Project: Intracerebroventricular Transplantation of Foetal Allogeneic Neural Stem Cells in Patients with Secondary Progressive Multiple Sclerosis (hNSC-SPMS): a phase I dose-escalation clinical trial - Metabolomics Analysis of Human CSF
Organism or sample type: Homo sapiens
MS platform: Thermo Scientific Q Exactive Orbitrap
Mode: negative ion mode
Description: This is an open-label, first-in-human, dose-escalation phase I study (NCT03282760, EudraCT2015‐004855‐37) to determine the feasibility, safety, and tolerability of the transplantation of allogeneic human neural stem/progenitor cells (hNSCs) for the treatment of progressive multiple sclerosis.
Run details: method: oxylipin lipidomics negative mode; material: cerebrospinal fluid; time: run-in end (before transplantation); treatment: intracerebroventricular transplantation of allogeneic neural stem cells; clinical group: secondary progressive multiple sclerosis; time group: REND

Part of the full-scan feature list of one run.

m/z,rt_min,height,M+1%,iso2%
281.010,2.15,1.3e5,-,-
247.963,2.15,7.0e4,-,-
254.937,2.15,6.2e4,-,-
267.964,2.15,6.0e4,-,-
227.092,2.15,5.4e4,-,-
301.932,2.15,5.0e4,-,-
308.931,2.15,4.6e4,-,-
169.086,2.15,3.7e4,-,-
289.906,2.15,3.4e4,-,-
307.968,2.15,3.3e4,-,-
155.070,2.15,3.2e4,-,-
326.925,2.15,2.9e4,-,-
256.934,2.15,2.2e4,-,-
312.934,2.15,2.1e4,-,-
357.156,2.15,2.1e4,-,-
139.075,2.15,1.9e4,-,-
264.966,2.16,2.6e5,-,-
255.011,2.16,2.2e5,-,-
431.961,2.16,1.6e5,20,-
307.948,2.16,1.1e5,-,-
382.005,2.16,9.3e4,24,-
310.931,2.16,9.0e4,-,-
220.975,2.16,8.8e4,-,-
451.988,2.16,8.7e4,31,-
227.016,2.16,6.0e4,-,-
419.978,2.16,4.9e4,-,-
355.047,2.16,4.8e4,-,-
223.974,2.16,4.7e4,-,-
278.994,2.16,4.5e4,-,-
307.932,2.16,4.4e4,-,-
127.039,2.16,4.0e4,-,-
265.966,2.16,3.5e4,-,-
304.933,2.16,3.5e4,-,-
161.012,2.16,3.3e4,-,-
499.949,2.16,3.3e4,-,-
306.931,2.16,3.3e4,-,-
349.917,2.16,2.6e4,-,-
421.974,2.16,2.5e4,-,-
324.925,2.16,2.3e4,-,-
441.959,2.16,2.2e4,-,-
305.969,2.16,2.1e4,-,-
266.963,2.16,1.9e4,-,-
211.046,2.16,1.9e5,-,-
243.124,2.16,8.6e4,-,-
253.015,2.16,6.9e4,-,-
229.011,2.16,2.4e4,-,-
212.045,2.16,1.9e4,-,-
307.984,2.17,1.1e5,-,-
375.053,2.17,4.6e4,-,-
407.984,2.17,4.5e4,-,-
241.108,2.17,4.2e4,-,-
280.990,2.17,2.8e4,-,-
291.903,2.17,2.6e4,-,-
315.929,2.17,2.2e4,-,-
279.031,2.17,2.2e4,-,-
127.075,2.17,2.1e4,-,-
272.974,2.17,1.9e4,-,-
381.026,2.17,1.9e4,-,-
355.987,2.18,7.7e4,-,-
242.943,2.18,6.9e4,-,-
310.963,2.18,6.4e4,-,-
281.969,2.18,6.4e4,-,-
541.266,2.18,4.7e4,-,-
435.082,2.18,3.5e4,-,-
256.156,2.18,2.1e4,-,-
287.151,2.18,2.1e4,-,-
113.060,2.18,2.1e4,-,-
327.145,2.18,2.0e4,-,-
299.935,2.18,1.3e5,-,-
594.123,2.18,4.5e4,-,-
225.113,2.18,3.5e4,-,-
299.150,2.18,3.4e4,-,-
271.119,2.18,3.2e4,-,-
285.135,2.18,2.6e4,-,-
313.129,2.18,2.0e4,-,-
121.028,2.19,1.4e5,-,-
255.197,2.19,3.6e4,-,-
154.098,2.19,2.0e4,-,-
199.097,2.20,5.7e4,-,-
211.097,2.20,3.6e4,-,-
286.970,2.20,2.7e4,-,-
141.091,2.20,2.2e4,-,-
142.995,2.20,1.9e4,-,-
255.124,2.20,3.1e4,-,-
407.208,2.20,2.9e4,-,-
422.071,2.20,2.7e4,-,-
315.145,2.20,2.3e4,-,-
147.029,2.21,1.9e4,-,-
573.109,2.22,3.3e4,-,-
185.100,2.22,2.7e4,-,-
348.034,2.22,2.1e4,-,-
282.133,2.24,3.5e4,-,-
273.135,2.24,3.2e4,-,-
136.893,2.24,3.2e4,-,-
539.250,2.24,2.8e4,-,-
168.102,2.25,5.6e4,-,-
168.029,2.25,5.1e4,-,-
137.023,2.25,3.5e4,-,-
459.999,2.25,3.5e4,-,-
269.140,2.25,3.0e4,-,-
168.989,2.25,3.0e4,-,-
335.961,2.25,2.6e4,-,-
507.959,2.25,2.4e4,-,-
153.006,2.25,2.3e4,-,-
104.953,2.25,2.2e4,-,-
143.034,2.25,2.1e4,-,-
197.042,2.25,2.1e4,-,-
216.966,2.25,2.0e4,-,-
535.997,2.25,2.0e5,37,24
277.016,2.25,2.0e5,-,-
242.038,2.25,1.9e5,-,-
226.006,2.25,1.6e5,-,-
243.036,2.25,1.5e5,-,-
329.927,2.25,1.5e5,-,-
339.956,2.25,1.5e5,-,-
287.045,2.25,1.4e5,-,-
227.004,2.25,1.2e5,-,-
279.013,2.25,8.9e4,-,-
343.962,2.25,8.3e4,-,-
291.016,2.25,8.0e4,-,-
311.003,2.25,7.7e4,-,-
235.926,2.25,7.5e4,-,-
485.978,2.25,7.1e4,-,-
235.944,2.25,6.7e4,-,-
296.959,2.25,6.5e4,-,-
340.964,2.25,6.3e4,-,-
331.924,2.25,6.2e4,-,-
309.014,2.25,5.5e4,-,-
209.079,2.25,5.3e4,-,-
285.003,2.25,4.5e4,-,-
331.009,2.25,4.5e4,-,-
153.091,2.25,4.3e4,-,-
278.015,2.25,3.6e4,-,-
298.954,2.25,3.3e4,-,-
365.904,2.25,3.2e4,-,-
148.979,2.25,3.0e4,-,-
331.071,2.25,2.9e4,-,-
297.956,2.25,2.9e4,-,-
324.992,2.25,2.9e4,-,-
283.086,2.25,2.8e4,-,-
333.933,2.25,2.6e4,-,-
364.946,2.25,2.4e4,-,-
329.161,2.25,2.3e4,-,-
344.961,2.25,2.2e4,-,-
223.376,2.26,1.1e5,-,-
222.678,2.26,5.7e4,-,-
267.929,2.26,4.0e4,-,-
125.096,2.26,3.3e4,-,-
315.059,2.26,2.8e4,-,-
745.139,2.26,2.7e4,-,-
342.964,2.26,2.5e4,-,-
167.071,2.26,2.2e4,-,-
647.129,2.26,2.0e4,-,-
340.955,2.26,2.0e4,-,-
389.939,2.26,2.0e4,-,-
187.097,2.27,2.2e5,10,-
222.683,2.27,6.2e4,-,-
213.113,2.27,5.5e4,-,-
183.102,2.27,4.1e4,-,-
166.086,2.27,3.6e4,-,-
232.988,2.27,2.6e4,-,-
339.920,2.27,2.5e4,-,-
311.150,2.27,1.9e4,-,-
240.064,2.27,5.8e4,-,-
239.446,2.27,2.2e4,-,-
117.059,2.28,2.1e4,-,-
150.001,2.28,3.5e4,-,-
230.913,2.28,2.2e4,-,-
263.009,2.28,2.1e4,-,-
257.103,2.29,5.1e4,-,-
149.060,2.29,2.8e4,-,-
171.946,2.29,2.1e4,-,-
200.880,2.29,1.9e4,-,-
239.090,2.30,4.9e4,-,-
154.995,2.30,2.4e4,-,-
179.936,2.30,2.4e4,-,-
732.177,2.30,2.0e4,-,-
171.102,2.30,3.0e5,11,-
229.069,2.31,2.1e4,-,-
313.166,2.31,2.0e4,-,-
406.021,2.32,7.5e4,-,-
150.988,2.32,7.4e4,-,-
506.037,2.32,5.7e4,-,-
259.083,2.32,5.1e4,-,-
351.130,2.32,3.9e4,-,-
323.054,2.32,3.7e4,-,-
395.992,2.32,2.5e4,-,-
283.155,2.32,2.2e4,-,-
351.068,2.32,2.0e4,-,-
297.075,2.32,2.2e5,-,-
299.072,2.32,8.7e4,-,-
364.022,2.32,7.4e4,-,-
361.024,2.32,5.3e4,-,-
405.192,2.32,3.8e4,-,-
329.074,2.32,3.7e4,-,-
341.065,2.32,3.6e4,-,-
576.116,2.32,3.4e4,-,-
329.176,2.32,3.2e4,-,-
305.088,2.32,3.2e4,-,-
243.088,2.32,3.0e4,-,-
363.024,2.32,3.0e4,-,-
282.995,2.32,2.7e4,-,-
432.009,2.32,2.5e4,-,-
302.005,2.32,2.4e4,-,-
487.183,2.32,2.4e4,-,-
259.155,2.32,1.9e4,-,-
301.006,2.33,1.3e5,-,-
303.145,2.33,4.3e4,-,-
300.026,2.34,8.2e4,-,-
301.023,2.34,6.5e4,-,-
353.014,2.34,3.1e4,-,-
194.049,2.34,2.2e4,-,-
225.915,2.34,1.9e4,-,-
257.140,2.35,6.2e4,-,-
179.985,2.35,2.0e4,-,-
333.963,2.35,2.0e4,-,-
360.149,2.36,2.9e4,-,-
236.912,2.36,2.3e4,-,-
183.004,2.37,1.5e5,-,-
407.208,2.37,1.2e5,21,-
185.082,2.37,5.6e4,-,-
253.069,2.37,2.2e4,-,-
331.192,2.37,2.1e4,-,-
195.980,2.38,2.3e4,-,-
153.055,2.38,2.3e4,-,-
316.075,2.38,2.9e4,-,-
335.917,2.38,2.1e4,-,-
245.140,2.39,3.3e4,-,-
411.158,2.39,1.8e5,24,30
156.998,2.40,3.3e4,-,-
428.093,2.40,3.0e4,-,-
552.149,2.40,2.1e4,-,-
185.042,2.41,2.7e4,-,-
223.375,2.41,1.8e5,-,-
485.978,2.41,8.0e4,-,-
222.684,2.41,6.8e4,-,-
180.923,2.41,2.8e4,-,-
339.956,2.41,2.6e4,-,-
756.074,2.41,2.4e4,-,-
164.930,2.41,2.1e4,-,-
270.171,2.41,2.0e4,-,-
178.993,2.41,1.9e4,-,-
226.006,2.42,2.0e5,-,-
242.038,2.42,1.6e5,-,-
291.016,2.42,1.5e5,-,-
227.004,2.42,1.4e5,-,-
222.679,2.42,1.4e5,-,-
343.962,2.42,1.1e5,-,-
385.962,2.42,1.1e5,-,-
357.008,2.42,9.7e4,-,-
375.933,2.42,8.7e4,-,-
331.009,2.42,8.6e4,-,-
340.964,2.42,8.0e4,17,47
365.904,2.42,7.4e4,-,-
287.045,2.42,7.0e4,-,-
309.014,2.42,5.4e4,-,-
367.901,2.42,5.0e4,-,-
279.013,2.42,4.6e4,-,-
283.086,2.42,3.7e4,-,-
145.930,2.42,3.6e4,-,-
377.929,2.42,3.4e4,-,-
344.960,2.42,2.9e4,-,-
459.999,2.42,2.8e4,-,-
411.949,2.42,2.8e4,-,-
333.933,2.42,2.7e4,-,-
330.935,2.42,2.3e4,-,-
190.011,2.42,2.2e4,-,-
292.016,2.42,2.2e4,-,-
357.967,2.42,2.1e4,-,-
277.016,2.43,1.1e5,-,-
551.148,2.43,4.4e4,-,-
383.983,2.43,3.4e4,-,-
329.927,2.43,2.8e4,-,-
331.071,2.43,2.7e4,-,-
507.959,2.43,2.4e4,-,-
204.966,2.43,2.4e4,-,-
178.948,2.43,2.2e4,-,-
292.995,2.43,2.2e4,-,-
403.197,2.43,2.0e4,-,-
323.962,2.43,1.9e4,-,-
300.026,2.43,1.4e5,-,-
301.023,2.43,9.3e4,-,-
353.014,2.43,3.4e4,-,-
367.014,2.43,2.9e4,-,-
185.118,2.44,1.0e5,14,-
270.079,2.44,1.6e5,19,-
227.129,2.44,5.0e4,-,-
572.112,2.44,2.8e4,-,-
239.949,2.44,2.2e4,-,-
199.022,2.44,2.2e4,-,-
327.974,2.45,3.1e4,-,-
289.166,2.46,2.6e4,-,-
201.113,2.46,1.4e5,-,-
322.051,2.46,2.1e4,-,-
381.203,2.47,1.2e5,23,-
223.094,2.47,2.9e4,-,-
301.006,2.48,1.3e5,-,-
152.034,2.48,6.8e4,-,-
302.005,2.48,2.4e4,-,-
285.090,2.48,3.5e4,-,-
282.995,2.48,2.3e4,-,-
335.916,2.48,2.1e4,-,-
187.133,2.50,5.8e4,-,-
296.148,2.50,3.8e4,-,-
206.972,2.50,3.1e4,-,-
375.025,2.50,2.6e4,-,-
230.956,2.50,2.3e4,-,-
159.102,2.50,9.3e4,-,-
401.088,2.51,2.2e4,-,-
224.032,2.52,7.1e4,-,-
300.026,2.52,9.0e4,-,-
367.014,2.52,2.3e4,-,-
223.376,2.54,2.4e4,-,-
222.680,2.55,2.0e4,-,-
372.066,2.56,2.4e4,-,-
116.920,2.56,4.9e4,-,-
239.129,2.56,2.2e4,-,-
359.150,2.57,2.2e4,-,-
127.039,2.58,2.6e4,-,-
237.044,2.58,2.5e4,-,-
417.213,2.58,4.3e4,-,-
118.926,2.59,6.0e4,-,-
287.150,2.59,2.3e4,-,-
249.978,2.60,1.9e5,-,-
411.239,2.60,2.3e4,-,-
159.978,2.61,3.8e4,-,-
152.034,2.61,8.3e4,-,-
487.255,2.61,4.8e4,-,-
178.977,2.62,9.6e4,-,-
152.978,2.62,5.1e4,-,-
181.897,2.63,2.1e4,-,-
271.155,2.64,5.9e4,-,-
118.926,2.65,5.6e4,-,-
239.903,2.65,3.3e4,-,-
288.044,2.65,3.2e4,-,-
391.073,2.65,2.5e4,-,-
213.025,2.65,2.0e4,-,-
285.171,2.65,1.9e4,-,-
287.045,2.65,2.4e5,-,-
242.038,2.65,2.0e5,9,-
211.046,2.65,1.7e5,-,-
243.036,2.65,1.5e5,-,-
168.999,2.65,9.3e4,-,-
159.893,2.65,7.0e4,-,-
151.987,2.65,5.5e4,-,-
152.985,2.65,3.2e4,-,-
277.016,2.65,3.1e4,-,-
152.967,2.65,3.0e4,-,-
289.041,2.65,2.7e4,-,-
343.962,2.65,2.6e4,-,-
385.962,2.65,2.6e4,-,-
340.964,2.65,1.9e4,-,-
253.955,2.66,4.0e4,-,-
130.982,2.67,4.1e4,-,-
127.039,2.68,3.1e4,-,-
215.128,2.69,1.2e5,-,-
223.376,2.69,2.4e4,-,-
239.090,2.69,2.2e4,-,-
243.070,2.70,1.1e5,-,-
118.926,2.70,5.6e4,-,-
355.177,2.70,2.4e4,-,-
221.983,2.70,2.4e4,-,-
182.921,2.70,2.0e4,-,-
104.927,2.70,1.9e4,-,-
303.989,2.71,1.2e5,-,-
241.144,2.71,5.1e4,-,-
114.074,2.71,1.9e4,-,-
222.679,2.72,2.1e4,-,-
224.032,2.74,6.9e4,-,-
303.181,2.74,3.2e4,-,-
118.926,2.75,5.8e4,-,-
237.111,2.76,2.2e4,-,-
453.211,2.76,1.9e4,-,-
431.229,2.77,1.0e5,24,-
245.083,2.77,3.5e4,-,-
127.039,2.77,3.1e4,-,-
309.088,2.77,2.2e4,-,-
381.203,2.77,1.9e4,-,-
118.926,2.79,5.3e4,-,-
323.885,2.79,2.3e4,-,-
310.164,2.80,2.2e5,17,-
264.158,2.80,7.7e4,-,-
300.135,2.80,4.7e4,-,-
225.149,2.80,3.5e4,-,-
354.190,2.80,2.2e4,-,-
237.044,2.81,3.4e4,-,-
226.987,2.82,8.8e4,-,-
176.961,2.82,1.9e4,-,-
201.149,2.83,3.8e4,-,-
166.050,2.84,3.8e4,-,-
300.026,2.85,1.2e5,-,-
301.023,2.85,8.7e4,-,-
118.926,2.85,5.1e4,-,-
367.014,2.85,3.6e4,-,-
345.032,2.85,3.5e4,-,-
353.014,2.85,3.3e4,-,-
192.066,2.85,2.0e4,-,-
209.067,2.88,4.3e4,-,-
255.160,2.88,2.4e4,-,-
118.926,2.89,5.2e4,-,-
